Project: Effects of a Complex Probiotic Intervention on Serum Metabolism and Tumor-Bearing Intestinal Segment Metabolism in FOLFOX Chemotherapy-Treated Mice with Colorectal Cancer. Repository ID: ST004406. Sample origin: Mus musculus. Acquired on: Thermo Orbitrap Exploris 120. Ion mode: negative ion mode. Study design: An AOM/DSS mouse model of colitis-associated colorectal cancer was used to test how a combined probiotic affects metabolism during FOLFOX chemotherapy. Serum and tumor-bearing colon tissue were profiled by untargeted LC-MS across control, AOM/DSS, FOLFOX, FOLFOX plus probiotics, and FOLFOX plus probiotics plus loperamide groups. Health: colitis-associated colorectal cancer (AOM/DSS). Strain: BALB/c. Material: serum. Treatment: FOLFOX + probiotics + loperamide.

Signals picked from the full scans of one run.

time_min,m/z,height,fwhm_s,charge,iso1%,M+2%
1.65,918.754,9.1e4,7,-,-,-
1.66,941.013,1.0e5,3,-,-,-
1.67,222.026,3.6e5,3,-,-,-
1.67,197.021,3.3e5,40,-,-,-
1.67,1079.013,2.6e5,28,-,-,-
1.67,1065.262,1.9e5,14,-,-,-
1.68,221.029,1.7e6,3,-,-,-
1.68,259.012,1.7e6,2,-,-,-
1.68,273.170,1.3e6,3,-,-,-
1.68,71.014,9.5e5,3,-,-,-
1.68,159.029,9.2e5,3,-,-,-
1.68,82.060,8.8e5,2,-,-,-
1.68,443.255,7.8e5,3,-,-,-
1.68,117.055,6.8e5,3,-,-,-
1.68,70.946,6.7e5,31,-,-,-
1.68,149.045,5.0e5,3,-,-,-
1.68,72.943,4.6e5,31,-,-,-
1.68,137.986,4.4e5,8,-,-,-
1.68,116.035,3.4e5,17,-,-,-
1.68,315.208,3.3e5,23,-,-,-
1.68,317.224,3.0e5,24,-,-,-
1.68,261.007,2.9e5,3,-,-,-
1.68,351.216,2.3e5,3,-,-,-
1.68,319.239,1.7e5,23,-,-,-
1.69,128.035,1.8e6,14,-,-,-
1.69,108.901,1.8e6,3,-,-,-
1.69,110.898,1.4e6,3,-,-,-
1.69,833.628,1.3e6,3,1,48,-
1.69,817.597,1.1e6,3,1,63,-
1.69,789.566,1.1e6,3,-,-,-
1.69,820.556,8.9e5,5,1,46,39
1.69,779.579,8.8e5,4,1,45,50
1.69,655.423,7.8e5,3,-,-,-
1.69,136.891,7.8e5,8,-,-,-
1.69,380.173,7.5e5,3,-,-,-
1.69,303.011,6.9e5,3,-,-,-
1.69,144.045,6.6e5,2,-,-,-
1.69,332.076,6.5e5,3,-,-,-
1.69,777.565,6.1e5,3,1,60,-
1.69,96.922,6.0e5,3,-,-,-
1.69,793.532,4.8e5,4,-,-,-
1.69,186.076,4.0e5,4,-,-,-
1.69,815.581,3.8e5,3,-,-,-
1.69,365.088,3.5e5,3,-,-,-
1.69,905.594,3.4e5,5,-,-,-
1.69,147.066,3.4e5,5,-,-,-
1.69,132.867,3.3e5,17,-,-,-
1.69,203.128,3.3e5,3,-,-,-
1.69,570.367,2.9e5,5,-,-,-
1.69,105.019,2.3e5,12,-,-,-
1.70,215.032,2.0e6,7,-,-,-
1.70,793.592,2.0e6,4,1,36,43
1.70,395.099,1.9e6,3,-,-,-
1.70,228.042,1.8e6,3,-,-,-
1.70,287.089,1.8e6,3,-,-,-
1.70,82.170,1.6e6,5,-,-,-
1.70,283.190,1.6e6,3,1,23,-
1.70,761.537,1.3e6,3,-,-,-
1.70,228.027,1.1e6,9,-,-,-
1.70,311.221,9.1e5,5,-,-,-
1.70,74.024,9.0e5,3,-,-,-
1.70,790.569,8.9e5,4,-,-,-
1.70,617.270,7.6e5,10,1,38,-
1.70,82.282,7.5e5,5,-,-,-
1.70,217.029,7.1e5,7,-,-,-
1.70,369.227,7.0e5,8,1,28,-
1.70,604.319,6.9e5,3,-,-,-
1.70,191.019,6.8e5,18,-,-,-
1.70,122.975,6.8e5,10,-,-,-
1.70,230.039,6.4e5,3,-,-,-
1.70,823.520,6.1e5,5,-,-,-
1.70,75.008,5.9e5,15,-,-,-
1.70,871.422,5.9e5,4,-,-,-
1.70,81.724,5.7e5,6,-,-,-
1.70,85.063,5.5e5,3,-,-,-
1.70,225.112,5.5e5,3,-,-,-
1.70,165.019,5.4e5,3,-,-,-
1.70,296.099,5.3e5,7,-,-,-
1.70,289.086,5.2e5,3,-,-,-
1.70,119.946,5.2e5,4,-,-,-
1.70,227.043,5.2e5,9,-,-,-
1.70,749.533,4.9e5,3,-,-,-
1.70,163.039,4.6e5,5,-,-,-
1.70,884.533,4.4e5,3,-,-,-
1.70,874.666,4.1e5,27,-,-,-
1.70,869.423,3.8e5,3,-,-,-
1.70,163.840,3.8e5,4,-,-,-
1.70,99.045,3.7e5,3,-,-,-
1.70,825.519,3.6e5,5,-,-,-
1.70,896.587,3.6e5,3,-,-,-
1.70,135.894,3.6e5,4,-,-,-
1.70,198.017,3.4e5,9,-,-,-
1.70,593.271,3.1e5,14,-,-,-
1.70,841.494,3.1e5,5,-,-,-
1.70,226.056,3.1e5,3,-,-,-
1.70,855.448,2.9e5,3,-,-,-
1.70,212.002,2.8e5,11,-,-,-
1.70,119.034,2.7e5,11,-,-,-
1.70,231.027,2.6e5,6,-,-,-
1.70,797.544,2.2e5,3,-,-,-
1.70,713.558,2.0e5,3,-,-,-
1.71,298.069,1.4e6,11,-,-,-
1.71,285.206,1.3e6,5,-,-,-
1.71,279.134,1.2e6,3,-,-,-
1.71,883.615,1.1e6,3,1,59,-
1.71,215.001,4.6e5,9,-,-,-
1.71,81.947,4.5e5,3,-,-,-
1.71,546.390,4.4e5,5,1,39,-
1.71,230.024,3.9e5,6,-,-,-
1.71,793.478,3.9e5,5,1,53,-
1.71,85.029,3.6e5,4,-,-,-
1.71,283.067,3.5e5,13,-,-,-
1.71,715.573,3.4e5,4,-,-,-
1.71,824.513,3.3e5,5,-,-,-
1.71,121.029,3.2e5,13,-,-,-
1.71,211.000,2.6e5,5,-,-,-
1.71,187.018,2.6e5,17,-,-,-
1.71,843.658,2.6e5,10,-,-,-
1.71,488.090,2.4e5,8,-,-,-
1.71,781.477,2.2e5,5,-,-,-
1.71,783.477,2.0e5,5,-,-,-
1.71,261.088,1.9e5,3,-,-,-
1.71,262.092,1.8e5,5,-,-,-
1.71,440.177,1.7e5,5,-,-,-
1.72,87.008,1.9e6,4,-,-,-
1.72,762.540,1.6e6,7,-,-,-
1.72,163.060,1.3e6,4,-,-,-
1.72,787.594,1.2e6,5,1,58,-
1.72,275.103,1.0e6,3,-,-,-
1.72,805.604,8.9e5,6,1,53,29
1.72,822.511,6.9e5,5,-,-,-
1.72,838.483,6.3e5,5,1,79,47
1.72,685.525,5.5e5,6,-,-,-
1.72,84.951,5.4e5,6,-,-,-
1.72,283.986,4.5e5,3,-,-,-
1.72,82.172,3.4e5,5,-,-,-
1.72,80.391,3.0e5,7,-,-,-
1.72,303.217,2.8e5,3,-,-,-
1.72,861.547,2.8e5,6,-,-,-
1.72,588.360,2.8e5,6,-,-,-
1.72,323.221,2.7e5,8,-,-,-
1.72,294.178,2.5e5,13,-,-,-
1.72,240.035,2.4e5,3,-,-,-
1.72,523.245,2.1e5,13,-,-,-
1.72,548.405,1.7e5,3,-,-,-
1.73,750.538,1.1e6,7,-,-,-
1.73,871.687,1.0e6,9,1,52,17
1.73,835.512,3.9e5,5,-,-,-
1.73,923.592,3.5e5,5,-,-,-
1.73,320.152,3.5e5,4,-,-,-
1.73,630.323,3.4e5,7,-,-,-
1.73,542.337,3.4e5,6,-,-,-
1.73,192.958,2.8e5,9,-,-,-
1.73,329.151,2.1e5,28,-,-,-
1.73,660.258,2.1e5,5,-,-,-
1.74,415.159,1.1e6,3,-,-,-
1.74,116.928,8.9e5,16,-,-,-
1.74,775.593,8.6e5,5,1,44,-
1.74,737.604,6.0e5,5,-,-,-
1.74,129.055,5.7e5,15,-,-,-
1.74,816.573,4.9e5,11,-,-,-
1.74,844.586,4.7e5,3,-,-,-
1.74,869.670,4.6e5,7,-,-,-
1.74,179.988,3.9e5,14,-,-,-
1.74,744.561,3.1e5,3,-,-,-
1.74,87.045,2.7e5,11,-,-,-
1.74,145.050,2.7e5,14,-,-,-
1.74,431.237,2.5e5,5,-,-,-
1.74,200.032,2.3e5,10,-,-,-
1.74,773.577,2.2e5,3,-,-,-
1.74,335.100,2.1e5,3,-,-,-
1.76,701.412,1.6e6,3,1,42,-
1.76,182.075,1.5e6,3,-,-,-
1.76,84.732,1.3e6,5,-,-,-
1.76,721.381,1.1e6,3,-,-,-
1.76,219.058,8.5e5,3,-,-,-
1.76,878.600,8.0e5,3,1,76,-
1.76,745.381,7.6e5,3,-,-,-
1.76,819.539,7.6e5,6,-,-,-
1.76,216.024,6.6e5,3,-,-,-
1.76,520.375,5.8e5,7,1,49,-
1.76,139.092,5.3e5,3,-,-,-
1.76,236.009,5.1e5,3,-,-,-
1.76,866.599,5.0e5,3,-,-,-
1.76,644.422,4.2e5,5,-,-,-
1.76,260.053,4.1e5,3,-,-,-
1.76,221.055,3.6e5,3,-,-,-
1.76,84.843,3.3e5,5,-,-,-
1.76,187.037,2.0e5,4,-,-,-
1.77,176.038,2.0e6,3,-,-,-
1.77,101.024,1.6e6,7,-,-,-
1.77,189.058,1.1e6,3,-,-,-
1.77,184.097,1.0e6,3,-,-,-
1.77,572.347,9.3e5,7,-,-,-
1.77,112.985,8.3e5,16,-,-,-
1.77,181.086,8.3e5,3,-,-,-
1.77,496.245,7.7e5,19,-,-,-
1.77,706.444,6.8e5,3,-,-,-
1.77,162.022,5.8e5,3,-,-,-
1.77,73.029,5.4e5,21,-,-,-
1.77,699.398,3.9e5,3,-,-,-
1.77,84.396,3.2e5,5,-,-,-
1.77,673.526,3.2e5,5,1,47,-
1.77,154.947,2.7e5,11,-,-,-
1.77,325.183,2.2e5,13,-,-,-
1.78,256.235,1.7e6,84,-,-,-
1.78,317.159,1.0e6,3,-,-,-
1.78,843.581,9.9e5,5,-,-,-
1.78,185.021,7.2e5,16,-,-,-
1.78,518.359,7.1e5,6,-,-,-
1.78,429.240,6.5e5,5,-,-,-
1.78,253.216,6.2e5,14,-,-,-
1.78,975.570,5.4e5,3,-,-,-
1.78,130.087,4.9e5,5,-,-,-
1.78,859.556,3.4e5,4,-,-,-
1.78,566.380,3.2e5,5,-,-,-
1.78,151.061,3.0e5,4,-,-,-
1.78,83.063,2.8e5,5,-,-,-
1.78,251.095,2.6e5,5,-,-,-
1.78,875.666,2.5e5,8,-,-,-
1.79,709.503,1.9e6,7,1,44,38
1.79,393.263,1.7e6,6,1,22,-
1.79,629.319,1.3e6,7,-,-,-
1.79,280.235,1.1e6,85,1,18,-
1.79,642.426,1.0e6,7,1,36,-
1.79,616.468,8.9e5,3,-,-,-
1.79,616.291,6.6e5,5,-,-,-
1.79,99.008,5.8e5,14,-,-,-
1.79,143.034,5.4e5,3,-,-,-
1.79,1102.656,5.3e5,5,1,99,-
1.79,636.259,4.9e5,6,-,-,-
1.79,517.255,4.6e5,13,-,-,-
1.79,614.274,4.0e5,3,-,-,-
1.79,116.972,3.7e5,11,-,-,-
1.79,640.411,3.5e5,7,-,-,-
1.79,574.344,3.3e5,6,-,-,-
1.79,912.594,2.4e5,4,-,-,-
1.79,628.410,2.1e5,5,-,-,-
1.79,541.255,2.0e5,13,-,-,-
1.79,162.982,1.9e5,12,-,-,-
1.79,304.235,1.8e5,9,-,-,-
1.80,193.050,1.7e6,5,-,-,-
1.80,666.469,1.7e6,6,1,42,-
1.80,437.266,1.1e6,3,-,-,-
1.80,356.097,8.3e5,3,-,-,-
1.80,146.965,7.5e5,7,-,-,-
1.80,435.250,6.2e5,3,-,-,-
1.80,618.288,5.0e5,5,1,38,-
1.80,1099.636,4.8e5,3,-,-,-
1.80,607.335,4.5e5,11,-,-,-
1.80,187.097,3.8e5,5,-,-,-
1.80,632.264,3.6e5,3,-,-,-
1.80,587.355,3.5e5,4,-,-,-
1.80,626.399,3.3e5,5,-,-,-
1.80,145.014,3.2e5,5,-,-,-
1.80,634.262,3.1e5,6,-,-,-
1.80,576.284,3.0e5,5,-,-,-
1.80,1121.626,2.9e5,3,-,-,-
1.80,134.865,2.8e5,15,-,-,-
1.80,624.386,2.6e5,5,-,-,-
1.80,638.402,2.5e5,7,-,-,-
1.80,119.016,2.4e5,7,-,-,-
1.80,865.648,2.4e5,7,-,-,-
1.80,240.035,2.2e5,7,-,-,-
1.80,669.445,2.0e5,4,-,-,-
1.80,237.061,1.9e5,7,-,-,-
1.80,642.332,1.9e5,3,-,-,-
1.80,88.040,1.9e5,6,-,-,-
1.80,643.309,1.7e5,3,-,-,-
1.80,660.304,1.7e5,5,-,-,-
1.81,508.338,1.9e6,5,1,27,-
1.81,1081.687,1.3e6,5,1,51,40
1.81,94.980,1.1e6,11,-,-,-
1.81,796.368,7.4e5,3,1,56,-
1.81,614.394,7.0e5,6,-,-,-
1.81,201.025,5.8e5,13,-,-,-
1.81,131.034,5.3e5,14,-,-,-
1.81,640.335,4.2e5,5,-,-,-
1.81,794.351,4.1e5,3,1,43,-
1.81,1125.710,2.6e5,3,-,-,-
1.81,641.415,2.4e5,5,-,-,-
1.81,277.216,2.4e5,12,-,-,-
1.81,490.292,1.9e5,5,-,-,-
1.81,365.232,1.8e5,3,-,-,-
1.81,638.318,1.8e5,3,-,-,-
1.81,601.333,1.7e5,3,-,-,-
1.82,544.316,1.2e6,6,1,37,41
1.82,433.235,9.3e5,5,1,23,-
1.82,792.336,8.6e5,3,-,-,-
1.82,514.305,7.8e5,6,1,24,35
1.82,612.259,7.2e5,5,1,39,64
1.82,664.452,4.9e5,5,-,-,-
1.82,182.081,4.8e5,3,-,-,-
1.82,662.361,4.3e5,5,1,50,-
1.82,259.012,4.0e5,5,-,-,-
1.82,987.673,3.7e5,3,1,63,-
1.82,582.436,3.6e5,3,-,-,-
1.82,630.228,3.4e5,3,-,-,-
1.82,142.050,3.3e5,7,-,-,-
1.82,490.329,3.1e5,5,-,-,-
1.82,639.277,2.9e5,3,-,-,-
1.82,131.071,2.5e5,3,-,-,-
1.82,889.698,2.3e5,3,-,-,-
1.83,1073.624,1.8e6,4,1,56,103
1.83,538.350,1.6e6,5,1,30,-
1.83,636.302,8.0e5,5,1,30,-
1.83,1103.729,7.3e5,4,-,-,-
1.83,628.231,5.3e5,4,-,-,-
1.83,526.293,4.9e5,5,-,-,-
1.83,177.040,4.9e5,13,-,-,-
1.83,182.012,3.6e5,3,-,-,-
1.83,652.454,3.5e5,5,-,-,-
1.83,768.336,3.4e5,3,-,-,-
1.83,269.247,2.9e5,11,-,-,-
1.83,235.973,2.6e5,10,-,-,-
1.83,478.329,2.3e5,5,-,-,-
1.83,740.362,2.2e5,3,-,-,-
1.83,634.369,2.0e5,3,-,-,-
1.83,641.088,2.0e5,7,-,-,-
1.83,337.237,1.8e5,3,-,-,-
1.83,147.011,1.6e5,4,-,-,-
1.84,638.438,1.5e6,5,1,41,-
1.84,569.363,1.2e6,5,-,-,-
1.84,282.251,1.1e6,85,-,-,-
1.84,676.321,6.9e5,5,1,41,29
1.84,269.113,6.5e5,3,-,-,-
1.84,608.355,5.1e5,5,1,38,-
1.84,588.258,4.5e5,3,-,-,-
1.84,604.232,4.3e5,3,-,-,-
1.84,652.277,4.1e5,5,-,-,-
1.84,309.146,4.0e5,4,-,-,-
1.84,507.327,3.8e5,5,-,-,-
1.84,571.334,3.6e5,5,-,-,-
1.84,217.061,3.5e5,8,-,-,-
1.84,628.278,3.2e5,4,-,-,-
1.84,1105.681,3.1e5,7,-,-,-
1.84,1044.611,2.2e5,4,-,-,-
1.84,570.335,2.2e5,9,-,-,-
1.84,844.603,2.1e5,5,-,-,-
1.84,221.154,1.8e5,5,-,-,-
1.86,1025.629,1.7e6,4,1,54,47
1.86,660.347,1.6e6,5,1,32,-
1.86,1098.686,1.4e6,5,1,90,38
1.86,983.642,7.1e5,4,1,69,-
1.86,612.302,6.6e5,4,-,-,-
1.86,636.420,6.4e5,5,1,33,-
1.86,1019.607,5.0e5,5,-,-,-
1.86,587.366,4.9e5,3,-,-,-
1.86,622.370,4.6e5,5,-,-,-
1.86,588.360,4.6e5,5,-,-,-
1.86,325.088,4.1e5,9,-,-,-
1.86,981.627,3.5e5,3,-,-,-
1.86,624.422,3.3e5,4,-,-,-
1.86,617.354,2.8e5,5,-,-,-
1.86,887.681,2.6e5,5,-,-,-
1.86,590.255,2.6e5,3,-,-,-
1.86,227.201,2.6e5,13,-,-,-
1.86,606.231,2.5e5,3,-,-,-
1.86,736.333,2.4e5,4,-,-,-
1.86,241.216,2.1e5,11,-,-,-
1.86,83.025,1.6e5,5,-,-,-
1.86,221.066,1.3e5,5,-,-,-
1.87,636.347,1.4e6,5,1,31,-
1.87,155.001,6.7e5,10,-,-,-
1.87,226.082,6.3e5,4,-,-,-
1.87,409.234,6.2e5,5,-,-,-
1.87,652.320,5.9e5,4,1,32,-
1.87,957.627,5.9e5,3,-,-,-
1.87,138.055,4.9e5,4,-,-,-
1.87,161.081,4.7e5,3,-,-,-
1.87,113.024,4.4e5,20,-,-,-
1.87,528.284,4.0e5,3,-,-,-
1.87,631.335,3.7e5,4,-,-,-
1.87,1123.636,3.6e5,7,-,-,-
1.87,156.066,3.5e5,3,-,-,-
1.87,995.607,3.4e5,3,-,-,-
1.87,219.175,3.1e5,11,-,-,-
1.87,262.059,3.0e5,3,-,-,-
1.87,286.103,2.7e5,3,-,-,-
1.87,659.510,2.5e5,6,-,-,-
1.87,593.357,2.5e5,3,-,-,-
1.87,712.333,1.9e5,3,-,-,-
1.87,515.238,1.9e5,3,-,-,-
1.87,112.015,1.9e5,13,-,-,-
1.88,1121.682,2.0e6,3,1,61,-
1.88,1049.680,1.7e6,3,1,49,-
1.88,1145.677,1.1e6,4,1,67,-
1.88,303.144,9.7e5,3,-,-,-
1.88,630.372,8.3e5,4,1,35,-
1.88,931.613,5.9e5,3,-,-,-
1.88,708.348,5.4e5,3,-,-,-
1.88,598.370,5.1e5,5,-,-,-
1.88,1124.637,5.0e5,3,1,91,-
1.88,576.329,4.6e5,4,-,-,-
1.88,482.313,4.0e5,3,-,-,-
1.88,537.329,2.8e5,4,-,-,-
1.88,193.001,2.3e5,10,-,-,-
1.88,1021.616,1.9e5,4,-,-,-
1.89,895.568,2.0e6,3,1,50,-
1.89,604.322,1.8e6,3,-,-,-
